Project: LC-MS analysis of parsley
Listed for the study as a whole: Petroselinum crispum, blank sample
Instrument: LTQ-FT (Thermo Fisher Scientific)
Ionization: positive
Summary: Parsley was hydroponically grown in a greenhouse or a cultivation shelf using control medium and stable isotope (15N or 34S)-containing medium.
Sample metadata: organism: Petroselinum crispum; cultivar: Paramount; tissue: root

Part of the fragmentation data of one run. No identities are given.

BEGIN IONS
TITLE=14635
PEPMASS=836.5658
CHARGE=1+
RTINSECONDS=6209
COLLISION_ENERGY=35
313.309 100
319.259 5
337.378 31
539.313 89
540.381 7
563.395 24
575.538 62
576.620 17
777.736 7
801.607 13
818.904 7
END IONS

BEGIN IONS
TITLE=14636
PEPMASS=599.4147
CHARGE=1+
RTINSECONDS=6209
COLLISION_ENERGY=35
209.175 9
221.120 23
233.230 6
237.131 5
251.179 5
275.167 5
299.333 6
359.302 5
371.307 5
377.420 10
391.348 12
419.357 6
441.372 8
507.477 100
541.557 4
563.550 16
581.435 73
END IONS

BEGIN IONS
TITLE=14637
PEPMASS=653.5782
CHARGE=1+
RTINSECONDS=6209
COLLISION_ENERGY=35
201.097 17
205.025 9
215.079 17
219.149 10
233.165 7
319.388 6
333.375 6
355.214 23
369.439 10
371.120 6
383.317 76
389.301 25
401.409 27
521.402 6
566.437 6
593.415 100
594.418 37
621.392 15
622.439 6
625.438 16
634.938 24
635.796 16
END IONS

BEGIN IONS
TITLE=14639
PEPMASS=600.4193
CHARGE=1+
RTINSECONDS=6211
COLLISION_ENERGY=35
207.157 6
221.202 38
233.157 6
237.197 12
299.184 12
303.273 8
325.277 8
352.367 31
365.364 8
373.437 6
377.361 10
391.380 11
419.464 8
441.346 6
493.389 7
507.441 100
508.526 38
520.351 39
563.587 11
564.490 6
581.499 71
582.507 47
END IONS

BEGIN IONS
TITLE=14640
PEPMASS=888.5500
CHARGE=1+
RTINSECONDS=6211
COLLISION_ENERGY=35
537.352 8
549.483 12
550.385 42
566.276 6
578.434 5
608.538 4
609.336 26
610.332 100
856.575 7
860.740 14
END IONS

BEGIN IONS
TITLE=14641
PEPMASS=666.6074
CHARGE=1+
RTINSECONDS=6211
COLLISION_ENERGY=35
257.293 13
353.257 21
361.295 12
363.232 13
366.409 12
383.327 14
399.335 17
483.457 12
513.582 13
518.371 12
529.365 22
571.608 14
579.532 15
599.713 16
603.519 20
607.270 15
617.548 57
633.643 14
635.454 14
647.475 13
648.584 100
649.633 40
END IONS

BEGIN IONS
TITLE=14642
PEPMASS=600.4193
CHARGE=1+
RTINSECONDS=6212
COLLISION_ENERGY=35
221.119 31
222.072 16
233.126 12
237.139 12
248.130 13
271.163 19
299.215 13
352.322 56
353.314 17
365.319 12
425.394 12
458.953 13
507.404 15
508.473 72
509.427 37
520.397 47
521.402 41
544.600 13
565.507 15
569.482 12
582.505 78
583.568 100
END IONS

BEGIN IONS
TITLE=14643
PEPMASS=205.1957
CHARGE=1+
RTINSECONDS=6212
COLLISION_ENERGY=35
94.983 18
106.908 6
108.948 24
120.987 14
123.058 10
135.109 37
149.101 100
163.044 11
END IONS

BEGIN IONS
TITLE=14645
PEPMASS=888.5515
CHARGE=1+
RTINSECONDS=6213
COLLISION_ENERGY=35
537.332 7
538.353 5
549.253 13
550.409 50
566.382 6
608.564 6
609.530 40
610.365 100
856.732 7
860.789 18
END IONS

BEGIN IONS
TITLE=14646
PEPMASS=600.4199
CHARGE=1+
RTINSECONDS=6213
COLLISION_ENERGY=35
209.103 9
210.077 11
221.141 19
222.175 14
232.246 10
237.122 34
274.191 12
322.348 12
326.230 11
352.163 44
353.281 25
365.363 9
392.270 12
507.867 18
508.514 48
509.584 73
520.458 19
521.462 46
564.779 10
568.391 23
582.616 90
583.558 100
END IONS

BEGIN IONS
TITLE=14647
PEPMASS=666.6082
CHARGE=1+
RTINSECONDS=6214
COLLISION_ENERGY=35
312.308 27
335.718 26
367.675 21
479.457 29
507.420 18
555.137 21
556.370 21
559.550 19
568.581 22
594.647 38
598.311 23
600.600 33
606.463 35
617.366 100
620.464 36
630.410 20
631.614 38
632.438 21
635.695 31
638.485 18
648.596 87
650.042 25
END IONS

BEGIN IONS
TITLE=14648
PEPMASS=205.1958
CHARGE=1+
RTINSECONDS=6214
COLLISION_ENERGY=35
94.994 18
107.003 5
109.010 24
121.090 16
123.064 11
134.999 37
149.047 100
163.027 11
END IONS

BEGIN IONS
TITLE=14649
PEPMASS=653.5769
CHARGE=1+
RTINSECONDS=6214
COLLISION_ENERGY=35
186.953 5
201.137 19
215.107 17
218.968 6
233.026 8
271.241 7
313.129 5
315.038 5
327.241 8
333.414 7
341.424 6
355.307 18
369.352 12
383.383 100
401.216 17
406.736 7
593.358 99
594.494 34
608.339 7
621.229 13
625.504 15
635.471 59
END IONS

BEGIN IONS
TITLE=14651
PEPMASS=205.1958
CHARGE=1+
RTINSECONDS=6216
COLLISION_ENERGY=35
95.019 18
106.982 6
108.999 24
120.983 16
123.040 9
135.023 37
149.035 100
163.027 9
END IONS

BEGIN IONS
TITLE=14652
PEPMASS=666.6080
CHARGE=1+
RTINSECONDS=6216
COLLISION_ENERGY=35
297.340 10
435.341 16
451.367 11
457.237 12
478.230 17
546.595 10
563.447 10
566.585 10
602.118 11
606.299 17
607.529 16
609.603 18
617.265 31
620.810 18
631.009 19
631.666 32
632.381 14
634.418 18
635.664 26
647.709 43
648.438 100
649.172 17
END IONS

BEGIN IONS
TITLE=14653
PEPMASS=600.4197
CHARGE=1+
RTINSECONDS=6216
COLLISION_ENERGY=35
221.161 28
225.256 17
237.176 21
260.313 8
274.181 11
300.149 11
352.330 38
353.253 39
359.395 9
378.258 8
442.512 8
463.482 9
509.547 23
520.534 21
521.489 29
552.445 8
568.693 9
569.574 8
582.511 57
583.488 100
584.262 11
586.590 12
END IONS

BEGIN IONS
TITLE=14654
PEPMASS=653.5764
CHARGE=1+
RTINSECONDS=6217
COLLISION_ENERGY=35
187.022 6
189.089 6
201.117 24
205.012 5
215.211 11
243.190 7
271.193 6
299.188 7
333.200 9
355.326 12
383.426 82
389.318 16
401.310 23
406.876 6
593.434 100
594.516 38
609.580 8
621.449 15
622.464 7
625.578 12
634.617 17
635.573 41
END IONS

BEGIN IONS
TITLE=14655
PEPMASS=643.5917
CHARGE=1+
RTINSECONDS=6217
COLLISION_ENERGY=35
191.163 12
207.179 11
266.063 12
267.003 11
335.406 19
336.705 14
356.224 12
371.081 25
372.262 22
446.153 15
456.754 18
487.188 14
511.557 10
546.384 12
567.629 11
593.305 13
594.384 23
597.719 12
611.411 13
612.513 30
625.510 100
626.388 46
END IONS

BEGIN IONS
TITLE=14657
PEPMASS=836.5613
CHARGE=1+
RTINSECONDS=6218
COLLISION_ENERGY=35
337.263 39
465.199 13
539.274 100
561.579 5
563.413 33
564.460 7
575.635 69
777.923 7
801.415 34
819.229 20
END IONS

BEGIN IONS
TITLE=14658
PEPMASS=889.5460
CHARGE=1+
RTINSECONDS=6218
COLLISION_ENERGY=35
551.369 25
552.398 39
553.369 6
611.348 60
612.353 100
613.343 15
862.642 24
863.697 6
END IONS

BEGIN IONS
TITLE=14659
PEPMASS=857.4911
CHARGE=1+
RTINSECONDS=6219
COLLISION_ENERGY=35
577.367 16
595.074 5
600.876 8
601.493 12
619.396 23
631.352 100
797.335 7
797.962 4
839.430 6
END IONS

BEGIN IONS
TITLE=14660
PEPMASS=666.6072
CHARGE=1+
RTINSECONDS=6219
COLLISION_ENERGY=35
295.367 20
387.180 12
421.177 13
463.357 12
491.198 18
531.417 13
565.245 29
572.112 13
573.908 13
589.573 14
597.653 18
607.521 56
617.872 25
618.489 20
624.811 18
625.741 18
631.672 34
635.373 45
636.429 11
639.441 20
648.879 38
649.667 100
END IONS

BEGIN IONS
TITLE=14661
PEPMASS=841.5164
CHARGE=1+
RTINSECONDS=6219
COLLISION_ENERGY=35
377.414 5
579.377 15
585.306 7
603.377 23
615.624 100
END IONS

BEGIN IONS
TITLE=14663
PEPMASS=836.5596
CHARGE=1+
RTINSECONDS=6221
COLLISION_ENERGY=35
263.280 5
337.342 61
465.292 6
539.408 100
563.290 47
575.644 64
768.848 8
800.216 5
801.643 34
818.705 5
819.557 17
END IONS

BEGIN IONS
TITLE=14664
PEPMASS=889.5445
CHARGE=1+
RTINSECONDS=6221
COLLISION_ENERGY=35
551.364 25
552.377 39
553.473 6
611.361 59
612.343 100
613.358 15
862.628 23
863.702 6
END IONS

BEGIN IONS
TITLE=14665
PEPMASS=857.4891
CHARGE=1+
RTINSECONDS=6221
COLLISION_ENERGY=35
577.351 9
595.237 16
601.192 21
619.259 13
631.363 100
END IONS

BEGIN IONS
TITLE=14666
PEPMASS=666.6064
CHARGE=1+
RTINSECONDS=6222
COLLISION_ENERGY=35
215.246 18
225.195 39
439.823 33
484.655 18
491.379 31
505.405 31
513.201 27
565.780 18
586.107 31
592.398 31
603.480 20
604.718 25
607.423 52
609.486 33
617.398 26
631.887 39
633.389 22
635.327 56
636.618 39
648.910 65
649.645 100
650.497 25
END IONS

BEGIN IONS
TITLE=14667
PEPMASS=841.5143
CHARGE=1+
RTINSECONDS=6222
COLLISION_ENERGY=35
377.375 5
579.369 17
585.462 11
603.410 26
615.636 100
END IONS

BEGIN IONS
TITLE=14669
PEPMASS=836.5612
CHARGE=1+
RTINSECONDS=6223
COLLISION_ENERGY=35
313.312 100
337.284 55
465.199 11
538.660 9
539.360 77
557.036 5
563.347 37
575.503 79
610.212 5
765.500 5
786.912 5
801.494 41
817.562 6
819.156 13
END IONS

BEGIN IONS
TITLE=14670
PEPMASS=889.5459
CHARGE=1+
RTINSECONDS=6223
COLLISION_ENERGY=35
551.380 31
552.377 47
553.367 8
610.831 9
611.558 76
612.415 100
613.352 18
862.667 28
863.778 7
END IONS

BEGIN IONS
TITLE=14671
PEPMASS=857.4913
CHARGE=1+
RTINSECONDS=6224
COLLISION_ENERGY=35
577.315 17
595.191 9
601.290 17
619.218 17
631.349 100
END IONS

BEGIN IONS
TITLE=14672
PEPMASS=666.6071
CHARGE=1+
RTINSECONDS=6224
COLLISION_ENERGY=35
365.347 20
477.682 30
509.217 18
512.816 21
515.354 17
521.136 26
525.283 20
561.736 25
565.469 31
567.309 26
579.356 17
584.533 21
603.520 18
607.423 100
617.683 26
618.404 19
621.543 20
623.665 26
632.369 69
639.372 55
649.240 76
650.061 51
END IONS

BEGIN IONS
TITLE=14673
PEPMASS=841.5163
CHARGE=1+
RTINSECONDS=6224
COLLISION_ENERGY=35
377.421 5
579.348 17
585.354 7
603.393 19
615.540 100
END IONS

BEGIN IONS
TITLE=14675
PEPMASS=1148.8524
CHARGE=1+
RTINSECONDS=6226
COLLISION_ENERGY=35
520.477 53
537.353 19
548.528 41
575.897 19
768.544 22
817.600 17
820.542 38
851.333 100
851.957 34
887.604 93
1031.756 22
1072.508 36
1077.811 41
1088.035 43
1089.870 51
1113.698 88
1118.535 26
END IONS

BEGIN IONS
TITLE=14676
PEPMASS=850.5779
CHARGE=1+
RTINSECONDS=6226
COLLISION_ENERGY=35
313.328 32
337.237 25
458.726 12
519.569 7
538.496 10
539.439 11
545.513 6
563.284 82
574.826 8
575.638 70
612.339 10
613.617 6
624.273 100
649.196 12
652.794 6
657.329 7
759.804 11
762.444 6
801.564 56
822.940 8
831.873 14
832.670 22
END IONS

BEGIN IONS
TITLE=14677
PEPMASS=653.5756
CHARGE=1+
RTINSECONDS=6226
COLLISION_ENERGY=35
201.057 36
215.026 16
219.001 18
229.071 26
299.344 9
313.084 9
333.302 16
355.121 13
356.250 13
369.445 15
383.391 100
384.436 46
389.205 17
401.330 39
406.929 16
587.350 10
594.498 42
595.436 20
622.418 8
623.482 9
635.705 14
636.598 14
END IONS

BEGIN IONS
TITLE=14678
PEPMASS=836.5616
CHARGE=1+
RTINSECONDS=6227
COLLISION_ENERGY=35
313.258 86
314.352 100
332.055 5
337.348 31
338.384 43
466.146 6
539.404 60
540.330 88
541.435 9
542.428 5
563.514 25
564.463 41
565.684 6
575.529 21
576.525 77
577.607 24
611.113 10
766.706 10
788.700 11
795.748 5
802.594 17
820.445 11
END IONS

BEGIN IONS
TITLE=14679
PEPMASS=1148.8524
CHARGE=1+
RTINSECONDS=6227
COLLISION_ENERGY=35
503.361 5
575.570 36
631.831 5
765.796 4
839.687 14
851.379 100
857.661 14
875.604 34
887.663 37
964.111 6
1059.540 13
1077.959 10
1095.685 36
1113.667 77
1114.712 10
1131.814 6
END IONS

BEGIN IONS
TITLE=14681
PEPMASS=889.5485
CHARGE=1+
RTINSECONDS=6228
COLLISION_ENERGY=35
550.636 12
551.440 46
609.536 5
610.587 30
611.377 100
860.945 4
861.722 18
END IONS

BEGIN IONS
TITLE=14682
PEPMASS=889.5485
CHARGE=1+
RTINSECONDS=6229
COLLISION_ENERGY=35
551.398 40
552.433 7
611.323 100
612.361 15
861.679 15
862.708 4
END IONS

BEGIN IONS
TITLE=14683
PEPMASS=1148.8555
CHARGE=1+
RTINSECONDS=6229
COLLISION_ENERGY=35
335.097 12
480.155 11
502.803 20
777.443 32
851.483 100
867.891 14
875.602 27
916.569 10
1002.040 10
1047.431 27
1049.669 11
1090.298 17
1095.868 15
1099.708 10
1104.395 16
1113.616 83
END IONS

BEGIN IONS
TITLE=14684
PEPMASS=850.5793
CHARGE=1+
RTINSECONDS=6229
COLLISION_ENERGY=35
283.341 8
313.383 37
335.259 8
355.171 6
456.741 7
519.757 6
538.387 16
539.331 68
563.348 100
569.254 6
571.724 9
575.528 55
594.180 11
624.324 84
636.497 7
739.151 6
772.626 6
801.822 22
822.012 6
831.645 12
832.567 22
833.283 8
END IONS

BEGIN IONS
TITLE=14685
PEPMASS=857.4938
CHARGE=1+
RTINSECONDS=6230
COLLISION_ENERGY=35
577.272 12
601.349 34
602.374 5
619.422 25
620.414 8
631.328 100
632.349 40
839.536 6
END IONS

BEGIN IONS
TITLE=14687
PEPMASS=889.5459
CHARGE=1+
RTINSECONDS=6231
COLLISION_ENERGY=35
550.415 8
551.426 49
609.569 6
610.572 30
611.376 100
861.703 20
END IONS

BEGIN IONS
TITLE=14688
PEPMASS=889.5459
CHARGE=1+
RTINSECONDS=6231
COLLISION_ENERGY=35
551.398 41
552.378 8
611.329 100
612.325 17
861.664 16
862.771 5
END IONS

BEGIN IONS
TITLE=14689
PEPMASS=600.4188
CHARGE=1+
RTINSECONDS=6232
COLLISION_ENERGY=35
203.078 7
209.167 6
221.194 25
233.204 6
237.135 9
281.306 8
287.324 6
352.359 30
359.345 6
361.123 6
365.262 6
377.393 11
391.453 10
401.446 7
441.409 13
507.360 100
508.501 45
520.380 38
563.540 6
564.634 6
581.422 60
582.478 52
END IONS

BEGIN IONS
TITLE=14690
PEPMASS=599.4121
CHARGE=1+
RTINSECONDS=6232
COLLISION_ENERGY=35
209.209 4
221.155 18
233.099 6
281.259 7
287.234 4
299.212 4
359.310 5
364.393 4
377.383 6
391.397 7
441.392 10
489.489 4
507.489 100
563.452 8
581.398 56
END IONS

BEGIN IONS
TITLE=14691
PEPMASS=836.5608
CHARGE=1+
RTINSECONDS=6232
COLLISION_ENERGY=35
263.319 6
313.311 100
314.353 6
337.251 50
465.266 7
539.294 87
563.292 34
575.507 70
576.618 8
593.496 6
801.490 21
819.620 6
END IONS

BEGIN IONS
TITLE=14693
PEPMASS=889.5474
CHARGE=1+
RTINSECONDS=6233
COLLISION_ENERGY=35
550.413 8
551.380 50
609.660 6
610.572 28
611.383 100
860.947 4
861.716 18
END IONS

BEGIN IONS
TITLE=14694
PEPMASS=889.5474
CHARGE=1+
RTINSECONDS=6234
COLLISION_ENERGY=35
551.408 38
552.399 8
611.331 100
612.350 18
861.695 15
862.697 5
END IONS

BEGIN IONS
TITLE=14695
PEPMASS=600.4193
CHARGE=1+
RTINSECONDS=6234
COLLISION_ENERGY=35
221.137 27
233.072 11
237.178 16
274.237 8
286.285 6
299.281 7
325.284 15
352.341 27
365.338 10
377.403 12
391.263 13
441.478 7
463.539 7
493.538 7
502.478 6
507.401 100
508.453 50
520.344 43
563.480 13
581.468 66
582.489 55
585.656 6
END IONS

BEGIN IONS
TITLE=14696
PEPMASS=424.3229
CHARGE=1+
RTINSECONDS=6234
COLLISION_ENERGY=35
375.320 100
406.163 13
END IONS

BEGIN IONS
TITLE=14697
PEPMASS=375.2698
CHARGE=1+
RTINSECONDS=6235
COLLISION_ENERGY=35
131.045 16
143.044 24
145.078 16
157.125 18
159.108 25
171.160 30
185.170 34
187.070 34
195.072 39
197.128 15
213.112 100
235.227 17
239.222 17
249.239 16
277.233 16
290.254 32
291.290 67
295.339 21
305.294 28
319.304 25
333.178 16
347.285 43
END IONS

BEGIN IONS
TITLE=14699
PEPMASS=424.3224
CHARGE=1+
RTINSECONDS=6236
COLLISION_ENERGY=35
375.335 100
406.191 11
END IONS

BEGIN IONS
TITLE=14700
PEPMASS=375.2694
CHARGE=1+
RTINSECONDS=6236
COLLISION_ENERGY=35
130.973 18
143.089 22
157.077 14
159.034 21
161.156 14
171.032 30
185.064 31
187.059 27
195.176 29
213.106 100
235.232 15
239.248 15
249.164 16
273.123 15
277.182 17
290.204 26
291.301 55
295.277 22
305.315 23
319.233 25
347.419 36
357.321 58
END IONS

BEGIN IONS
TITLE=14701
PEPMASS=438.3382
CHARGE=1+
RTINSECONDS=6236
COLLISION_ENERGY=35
375.352 100
420.367 11
END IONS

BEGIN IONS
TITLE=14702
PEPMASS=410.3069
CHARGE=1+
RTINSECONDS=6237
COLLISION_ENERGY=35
129.138 11
145.068 13
185.135 27
208.042 13
209.254 13
213.171 24
214.255 38
238.022 12
242.197 16
256.302 13
268.112 19
271.203 22
280.897 12
284.327 9
294.364 10
326.860 18
352.293 10
367.355 13
373.417 9
378.318 12
391.352 51
392.423 100
END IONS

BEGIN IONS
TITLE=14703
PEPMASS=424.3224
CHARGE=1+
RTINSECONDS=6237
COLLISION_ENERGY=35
375.316 100
376.341 25
406.172 15
407.321 4
END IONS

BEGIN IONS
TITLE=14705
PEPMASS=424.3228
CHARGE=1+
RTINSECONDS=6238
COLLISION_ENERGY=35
375.334 100
406.200 10
END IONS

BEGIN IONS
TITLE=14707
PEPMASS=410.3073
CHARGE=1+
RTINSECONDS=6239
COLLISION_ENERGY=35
153.031 10
158.978 7
171.021 7
178.860 9
227.283 11
234.913 14
248.209 9
252.252 13
267.061 12
286.280 7
305.354 8
309.262 8
310.302 13
313.374 8
325.304 6
333.322 11
349.289 8
381.123 11
383.264 11
391.341 25
392.419 100
END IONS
